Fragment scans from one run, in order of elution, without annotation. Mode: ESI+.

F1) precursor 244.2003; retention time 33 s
55.0551|35%
57.0723|13%
67.0575|23%
69.0714|42%
79.0572|13%
81.0717|40%
83.0859|100%
93.0729|26%
95.0890|39%
97.1059|34%
107.0871|24%
109.1034|13%
111.0853|16%
121.1074|13%

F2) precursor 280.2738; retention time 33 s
55.0551|47%
57.0691|36%
67.0563|83%
69.0726|100%
81.0729|84%
83.0871|79%
95.0876|85%
97.1017|62%
100.0767|22%
109.1034|57%
121.1043|38%
133.1061|32%
149.0288|60%
150.0307|52%

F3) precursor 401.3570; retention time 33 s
71.0867|4%
81.0717|7%
83.0871|6%
95.0903|10%
97.1045|4%
109.1020|5%
123.1200|5%
157.1045|3%
159.1226|3%
175.1204|6%
207.2177|4%
365.3349|10%
383.3477|23%
401.3573|100%

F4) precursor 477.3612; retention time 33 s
60.0445|100%
102.0915|73%
376.2759|27%
383.3421|7%
401.3573|25%

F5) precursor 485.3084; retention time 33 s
60.0467|12%
91.0570|9%
102.0944|13%
133.1045|100%
376.2759|3%

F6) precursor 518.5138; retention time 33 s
250.2579|9%
262.2640|100%
264.2798|3%
280.2767|13%
518.5123|5%

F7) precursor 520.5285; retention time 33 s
252.2740|11%
262.2595|12%
264.2775|100%
282.2896|13%

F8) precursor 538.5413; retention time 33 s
252.2807|7%
256.2742|4%
264.2798|100%
282.2873|13%
502.5090|4%
520.5272|17%

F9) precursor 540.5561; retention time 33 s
60.0456|53%
252.2718|9%
256.2742|7%
264.2775|78%
265.2791|23%
266.2941|12%
282.2896|57%
284.3002|39%
300.3010|100%
302.3184|5%
502.5121|7%
520.5368|22%
522.5396|58%
540.5605|100%

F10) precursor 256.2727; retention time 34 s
41.0396|4%
43.0544|17%
55.0593|3%
57.0723|16%
67.0586|3%
69.0726|4%
71.0878|7%
74.0604|11%
83.0859|4%
88.0778|39%
102.0958|30%
116.1119|6%
130.1266|4%
256.2742|100%

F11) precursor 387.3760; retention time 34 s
69.0714|3%
83.0871|6%
85.0690|8%
95.0890|8%
105.0722|100%
109.1049|7%
161.1375|4%
256.2674|6%
387.3755|9%

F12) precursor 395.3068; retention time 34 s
377.2825|4%
378.2823|100%

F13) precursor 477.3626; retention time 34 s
43.0175|4%
60.0456|100%
102.0929|59%
119.0898|36%
376.2759|19%

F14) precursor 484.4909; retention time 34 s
42.0351|4%
60.0456|100%
74.0604|4%
95.0862|4%
102.0958|17%
109.1020|4%
120.9481|4%
126.0250|6%
228.2433|34%
282.2896|71%
300.3010|85%
376.2786|15%
466.4893|18%
484.4895|72%

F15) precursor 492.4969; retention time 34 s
126.0234|3%
224.2418|4%
228.2390|3%
236.2445|33%
252.2740|12%
254.2623|6%
264.2775|100%
282.2873|16%
300.3010|3%
474.4882|3%
484.4895|3%
492.5002|4%

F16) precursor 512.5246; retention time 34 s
60.0435|85%
136.0652|8%
236.2466|14%
252.2763|11%
256.2764|42%
264.2775|91%
266.2964|11%
282.2873|44%
283.2917|11%
284.3073|11%
300.3010|65%
328.3267|14%
494.5107|54%
512.5294|100%

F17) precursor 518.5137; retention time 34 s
250.2624|10%
256.2719|4%
262.2617|100%
264.2798|4%
280.2720|15%
518.5123|6%

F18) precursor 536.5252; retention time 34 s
147.0692|3%
221.0919|4%
250.2602|12%
262.2617|100%
280.2720|21%
281.0584|16%
282.0630|3%
341.0295|3%
415.0514|7%
500.5074|4%
518.3331|5%
518.5187|13%

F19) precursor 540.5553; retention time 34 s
60.0456|58%
256.2787|7%
262.2663|20%
265.2883|7%
281.0608|16%
282.2896|46%
283.2870|7%
284.3026|44%
300.3034|100%
302.3233|7%
504.5273|7%
518.5219|10%
522.5363|48%
540.5573|97%

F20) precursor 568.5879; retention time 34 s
60.0467|38%
95.0903|2%
264.2707|2%
265.2723|2%
269.1708|2%
282.2849|38%
284.3073|4%
300.3010|77%
312.3405|12%
328.3343|8%
522.5363|5%
540.5573|22%
550.5756|5%
568.5870|100%

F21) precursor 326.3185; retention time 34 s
43.0562|4%
44.0514|21%
55.0604|6%
57.0702|4%
62.0628|100%
67.0575|4%
69.0738|11%
81.0730|9%
83.0897|11%
93.0716|6%
95.0904|11%
109.1064|9%
121.1059|9%
308.3053|11%

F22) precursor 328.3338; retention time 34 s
44.0514|49%
55.0583|6%
57.0702|9%
62.0628|100%
71.0855|9%
81.0730|6%
83.0897|9%
85.1054|6%
95.0945|6%
97.0685|6%
98.9831|12%
310.3197|73%
311.3158|9%
328.3319|23%

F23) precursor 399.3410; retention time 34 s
55.0572|10%
57.0702|10%
77.0397|10%
81.0730|15%
91.0543|10%
105.0723|100%
109.0683|10%
119.0898|10%
121.1028|15%
123.0811|10%
191.1104|15%
287.2130|15%
381.3225|30%
399.3413|43%

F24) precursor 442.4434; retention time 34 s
60.0457|17%
91.0570|4%
119.0883|100%
186.1902|8%
282.2898|7%
300.3011|12%

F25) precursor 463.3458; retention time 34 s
43.0175|7%
60.0468|74%
88.0791|100%
95.0876|7%
119.0852|7%
126.0266|14%
127.0241|7%
186.1902|10%
282.2827|14%
300.3011|19%
376.2679|36%
424.4320|7%
442.4516|14%
445.3919|7%

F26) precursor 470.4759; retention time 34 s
60.0489|100%
68.0555|50%
83.0885|50%
88.0791|50%
99.0446|25%
101.0604|25%
119.0960|25%
126.0234|25%
186.1979|50%
282.2968|50%
300.2962|50%
310.3371|75%
328.3395|100%
376.2788|50%

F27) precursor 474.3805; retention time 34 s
97.1045|4%
111.1194|8%
126.0250|100%
349.3589|8%
474.3873|4%

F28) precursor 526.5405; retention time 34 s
60.0446|54%
74.8900|10%
102.0930|10%
108.0170|10%
109.1050|10%
111.0602|20%
126.0282|80%
270.2904|36%
282.2850|43%
300.3036|100%
349.3589|15%
474.1517|20%
474.3904|20%
526.5374|78%

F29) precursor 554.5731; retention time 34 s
60.0446|38%
69.0925|9%
82.9937|19%
85.1041|19%
119.0898|19%
127.1508|9%
254.2512|19%
281.2706|19%
282.2803|38%
298.3195|38%
300.2987|100%
328.3370|19%
526.5406|28%
536.5167|38%

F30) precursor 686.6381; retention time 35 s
60.0446|10%
175.1595|5%
264.2799|20%
272.2649|25%
282.2921|20%
300.3060|15%
318.3126|25%
428.3497|10%
432.1189|10%
554.5732|10%
571.4225|10%
650.6173|15%
668.6207|100%
686.6378|52%

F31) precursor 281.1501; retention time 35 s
43.0194|3%
55.0552|3%
57.0351|5%
61.0287|15%
65.0417|3%
69.0352|51%
73.0288|4%
81.0350|8%
83.0526|16%
85.0328|16%
91.0557|18%
107.0900|100%
111.0483|4%
135.0851|62%

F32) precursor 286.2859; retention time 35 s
43.0572|5%
57.0712|6%
58.0661|5%
69.0352|5%
70.0701|5%
71.0879|3%
85.1041|5%
86.0623|15%
100.0753|27%
107.0915|6%
118.0920|5%
135.0851|13%
268.2725|100%
286.2848|24%

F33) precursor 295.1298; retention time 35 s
55.0207|5%
69.0364|5%
97.0311|7%
99.0474|5%
100.0781|7%
105.0723|7%
107.0900|7%
118.0920|5%
127.0447|7%
133.0673|100%
182.0484|5%
199.0361|5%
268.2748|26%
286.2896|7%

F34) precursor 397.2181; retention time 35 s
119.0883|100%
199.1193|5%
261.0320|12%
355.0717|6%

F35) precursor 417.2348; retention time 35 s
91.0584|3%
119.0898|100%
120.0919|68%
121.0935|12%

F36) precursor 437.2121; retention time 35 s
107.0900|5%
119.0898|100%
135.0851|52%
281.1504|3%
437.2112|72%

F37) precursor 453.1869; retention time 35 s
67.0552|6%
85.1028|6%
126.0219|6%
201.1732|6%
377.2827|9%
437.2112|100%

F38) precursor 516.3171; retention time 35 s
43.0184|5%
60.0468|100%
101.0717|6%
102.0944|71%
119.0914|8%
135.0868|8%
143.0208|3%
270.1888|3%
281.1504|3%
415.2319|3%
426.5221|3%
475.1621|6%

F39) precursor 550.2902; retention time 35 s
119.0868|9%
136.0669|100%

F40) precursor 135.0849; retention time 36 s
41.9394|8%
43.9870|9%
45.9328|8%
59.0522|9%
64.9034|9%
65.0393|45%
67.0229|9%
77.0433|18%
79.0608|18%
91.0569|100%
101.9679|9%
103.0550|9%
105.0736|27%
107.0884|9%

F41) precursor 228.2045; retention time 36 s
41.0396|8%
55.0551|34%
57.0701|8%
67.0551|60%
69.0713|17%
79.0546|8%
81.0716|51%
83.0871|24%
91.0569|5%
93.0728|8%
95.0875|100%
97.1030|8%
109.1048|32%
123.1183|5%

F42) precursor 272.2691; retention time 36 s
55.0561|8%
57.0711|10%
58.0692|7%
67.0551|19%
71.0878|8%
72.0818|5%
81.0703|20%
86.0595|18%
95.0889|17%
100.0794|18%
109.1033|7%
212.2445|25%
254.2576|100%
272.2667|23%

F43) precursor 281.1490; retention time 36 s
43.0165|6%
55.0540|6%
57.0340|13%
61.0308|15%
69.0340|59%
71.0534|5%
83.0499|8%
85.0301|24%
91.0555|11%
107.0870|100%
111.0496|6%
119.0498|6%
135.0833|68%
254.2553|19%

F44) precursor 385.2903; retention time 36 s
57.0340|20%
67.0563|95%
79.0558|94%
81.0716|61%
91.0569|100%
93.0728|92%
95.0875|37%
105.0721|50%
107.0884|28%
117.0738|28%
119.0881|41%
131.0902|37%
133.1044|24%
145.1054|20%

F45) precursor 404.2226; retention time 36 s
69.0351|8%
83.0512|3%
93.0714|4%
105.0721|100%
111.0466|5%
121.0686|42%
129.0578|9%
147.0690|5%

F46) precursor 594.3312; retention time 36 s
105.0721|15%
119.0897|48%
120.0840|28%
121.0670|14%
135.0833|7%
180.1097|100%
281.1523|4%
415.2227|9%

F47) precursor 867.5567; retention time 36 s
385.2896|100%
867.5563|23%

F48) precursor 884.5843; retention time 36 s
385.2896|100%

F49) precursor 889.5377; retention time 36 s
385.2896|42%
505.2530|35%
889.5417|100%

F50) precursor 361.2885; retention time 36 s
67.0563|100%
69.0725|30%
79.0571|56%
81.0728|60%
91.0569|61%
93.0728|78%
95.0889|60%
105.0721|40%
107.0899|24%
109.1048|21%
119.0897|40%
121.1057|29%
129.0594|21%
133.1092|21%

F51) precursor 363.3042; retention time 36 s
55.0551|22%
67.0563|49%
69.0713|77%
79.0558|33%
81.0728|100%
83.0896|26%
93.0701|40%
95.0861|94%
107.0870|37%
109.1048|67%
121.1026|40%
123.1168|36%
135.1192|25%
363.3012|97%

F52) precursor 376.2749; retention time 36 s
57.0711|4%
67.0597|2%
79.0558|3%
81.0716|5%
95.0861|3%
105.0736|3%
209.1336|7%
219.1234|3%
292.2119|6%
293.1905|9%
302.1959|15%
358.2561|5%
363.3092|8%
376.2727|100%

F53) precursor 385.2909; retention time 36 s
57.0351|17%
67.0563|100%
79.0571|83%
81.0716|52%
91.0569|83%
93.0728|87%
95.0875|37%
105.0736|42%
107.0884|33%
117.0738|23%
119.0897|39%
131.0902|33%
133.1060|20%
145.1054|18%

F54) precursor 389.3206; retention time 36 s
67.0551|71%
69.0713|20%
79.0558|71%
81.0716|73%
91.0569|75%
93.0714|100%
95.0875|50%
105.0736|64%
107.0870|40%
119.0881|53%
121.1041|31%
131.0902|30%
145.1037|28%
385.2896|20%

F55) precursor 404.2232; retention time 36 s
69.0351|12%
85.0314|5%
91.0555|3%
93.0714|7%
105.0721|100%
111.0481|5%
121.0670|47%
129.0594|7%
147.0690|6%
331.1436|3%

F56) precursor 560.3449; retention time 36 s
86.0986|30%
105.0736|6%
119.0881|70%
121.0732|4%
135.0849|11%
146.1230|100%
281.1500|6%
415.2284|12%

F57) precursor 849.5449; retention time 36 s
293.2386|4%
311.2508|5%
385.2896|100%
849.5449|31%

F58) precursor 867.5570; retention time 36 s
385.2896|100%
867.5521|21%

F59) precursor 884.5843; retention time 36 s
385.2896|100%

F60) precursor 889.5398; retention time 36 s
385.2896|100%
386.2971|7%
388.3022|3%
389.3193|10%
390.3210|8%
505.2561|35%
889.5375|100%

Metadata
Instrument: ABI Sciex 6600 TripleTOF
Preparation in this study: Cells extracted with acetonitrile:methanol:water 2:2:1 with labeled internal standards, homogenized, sonicated, dried, reconstituted in 50% acetonitrile; HILIC (BEH Amide) UPLC with TripleTOF 6600 IDA, positive mode.
Study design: Untargeted metabolomics of MCF-7 breast cancer cells comparing control cells with YEATS4 knockdown cells. The study tests how this histone crotonylation reader affects fatty acid metabolism. Pooled QC samples were also run.
Run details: run type: pooled QC; treatment: quality control; sample source: MCF-7 cell; material: Breast cancer cells
Project: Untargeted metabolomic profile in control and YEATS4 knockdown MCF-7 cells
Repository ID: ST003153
